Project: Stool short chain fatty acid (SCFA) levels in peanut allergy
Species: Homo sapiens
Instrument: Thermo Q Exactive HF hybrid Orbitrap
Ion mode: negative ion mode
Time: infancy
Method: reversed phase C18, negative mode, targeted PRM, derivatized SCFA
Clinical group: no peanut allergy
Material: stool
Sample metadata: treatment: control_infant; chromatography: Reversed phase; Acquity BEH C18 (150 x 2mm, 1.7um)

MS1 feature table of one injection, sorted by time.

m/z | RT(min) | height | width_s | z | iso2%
365.7717 | 8.82 | 7.8e3 | 4 | - | -
494.7846 | 8.82 | 7.3e3 | 2 | - | -
322.9048 | 8.82 | 6.9e3 | 32 | - | -
232.9981 | 8.82 | 5.9e3 | 52 | - | -
456.1002 | 8.82 | 5.8e3 | 2 | - | -
272.9446 | 8.82 | 5.4e3 | 27 | - | -
218.9998 | 8.82 | 4.8e3 | 14 | - | -
342.9481 | 8.83 | 1.0e4 | 60 | - | -
363.7745 | 8.83 | 1.0e4 | 4 | - | -
469.2274 | 8.83 | 9.7e3 | 3 | - | -
152.9247 | 8.83 | 5.7e3 | 14 | - | -
455.0967 | 8.84 | 2.8e4 | 3 | - | -
187.8606 | 8.84 | 7.3e3 | 57 | - | -
292.0945 | 8.84 | 7.3e3 | 3 | - | -
309.8801 | 8.85 | 5.1e3 | 10 | - | -
205.8395 | 8.86 | 2.4e4 | 58 | - | -
472.1595 | 8.86 | 2.3e4 | 3 | 1 | -
204.9665 | 8.86 | 1.3e4 | 8 | - | -
369.9475 | 8.86 | 5.7e3 | 3 | - | -
174.9139 | 8.86 | 2.0e4 | 5 | - | -
339.9118 | 8.86 | 6.6e3 | 2 | - | -
183.9127 | 8.86 | 5.7e3 | 14 | - | -
209.9189 | 8.86 | 5.3e3 | 13 | - | -
261.0997 | 8.87 | 5.1e3 | 2 | - | -
220.9128 | 8.88 | 5.8e3 | 14 | - | -
192.9707 | 8.88 | 5.3e3 | 7 | - | -
284.9324 | 8.88 | 5.1e3 | 5 | - | -
183.9693 | 8.88 | 5.0e3 | 4 | - | -
363.8764 | 8.89 | 5.8e3 | 30 | - | -
166.9073 | 8.89 | 1.9e4 | 59 | - | -
174.9154 | 8.89 | 1.9e4 | 2 | - | -
235.8633 | 8.89 | 1.4e4 | 2 | - | -
180.9306 | 8.89 | 8.8e3 | 2 | - | -
392.8471 | 8.89 | 5.3e3 | 9 | - | -
271.9023 | 8.90 | 7.5e3 | 20 | - | -
492.8065 | 8.90 | 6.2e3 | 10 | - | -
174.9966 | 8.90 | 2.0e4 | 5 | - | -
235.9904 | 8.90 | 1.5e4 | 5 | - | -
207.9840 | 8.90 | 6.1e3 | 8 | - | -
190.9748 | 8.90 | 4.8e3 | 3 | - | -
164.8355 | 8.91 | 9.4e3 | 54 | - | -
228.9029 | 8.91 | 7.3e3 | 33 | - | -
266.9104 | 8.91 | 5.3e3 | 8 | - | -
339.9110 | 8.91 | 8.6e3 | 5 | - | -
165.9313 | 8.91 | 5.9e3 | 9 | - | -
420.8604 | 8.91 | 4.9e3 | 5 | - | -
322.1414 | 8.92 | 9.7e3 | 3 | - | -
232.9248 | 8.92 | 5.3e3 | 4 | - | -
159.1020 | 8.92 | 1.0e4 | 23 | - | -
222.8859 | 8.93 | 5.2e3 | 16 | - | -
180.8125 | 8.93 | 7.9e3 | 8 | - | -
377.2189 | 8.93 | 6.1e3 | 8 | - | -
310.8582 | 8.93 | 5.1e3 | 17 | - | -
199.0021 | 8.93 | 5.7e3 | 4 | - | -
464.1179 | 8.94 | 1.3e4 | 3 | - | -
324.1731 | 8.94 | 9.5e3 | 3 | - | -
437.0990 | 8.94 | 1.0e4 | 3 | - | -
443.0966 | 8.94 | 8.4e3 | 3 | - | -
226.9002 | 8.94 | 5.5e3 | 3 | - | -
201.8948 | 8.94 | 5.1e3 | 11 | - | -
227.9668 | 8.94 | 4.9e3 | 12 | - | -
225.9156 | 8.95 | 5.7e3 | 3 | - | -
476.1910 | 8.96 | 7.8e3 | 2 | - | -
174.9972 | 8.96 | 2.0e4 | 2 | - | -
181.0164 | 8.96 | 9.0e3 | 2 | - | -
295.8822 | 8.96 | 7.1e3 | 58 | - | -
401.8832 | 8.96 | 4.9e3 | 3 | - | -
305.0988 | 8.96 | 6.2e3 | 4 | - | -
215.0098 | 8.97 | 2.2e4 | 3 | - | -
354.9579 | 8.97 | 5.7e3 | 23 | - | -
174.9149 | 8.97 | 1.9e4 | 2 | - | -
237.1109 | 8.97 | 1.9e4 | 4 | - | -
235.8631 | 8.98 | 1.3e4 | 2 | - | -
223.9021 | 8.98 | 9.2e3 | 13 | - | -
367.9071 | 8.98 | 8.9e3 | 59 | - | -
180.9305 | 8.98 | 8.9e3 | 4 | - | -
282.9540 | 8.98 | 7.9e3 | 46 | - | -
344.9796 | 8.98 | 2.3e4 | 28 | - | -
168.9055 | 8.98 | 7.1e3 | 7 | - | -
163.0394 | 8.98 | 5.6e3 | 11 | - | -
302.0918 | 8.98 | 5.1e3 | 2 | - | -
290.9716 | 8.98 | 4.8e3 | 7 | - | -
329.1110 | 8.99 | 1.3e4 | 2 | - | -
334.1028 | 8.99 | 1.1e4 | 3 | - | -
487.2381 | 8.99 | 1.0e4 | 3 | - | -
281.0032 | 8.99 | 6.8e3 | 25 | - | -
283.9473 | 8.99 | 5.3e3 | 25 | - | -
287.9060 | 8.99 | 9.8e3 | 59 | - | -
234.7615 | 8.99 | 6.0e3 | 19 | - | -
363.8764 | 8.99 | 5.2e3 | 3 | - | -
392.8470 | 8.99 | 5.1e3 | 6 | - | -
445.1122 | 9.00 | 8.4e3 | 2 | - | -
435.0834 | 9.00 | 5.9e3 | 2 | - | -
399.1065 | 9.00 | 2.0e4 | 3 | - | -
462.1026 | 9.00 | 9.0e3 | 3 | - | -
376.9044 | 9.00 | 7.0e3 | 28 | - | -
363.8892 | 9.00 | 7.0e3 | 12 | - | -
469.9138 | 9.00 | 5.2e3 | 13 | - | -
339.9120 | 9.01 | 8.7e3 | 2 | - | -
210.9292 | 9.01 | 5.3e3 | 12 | - | -
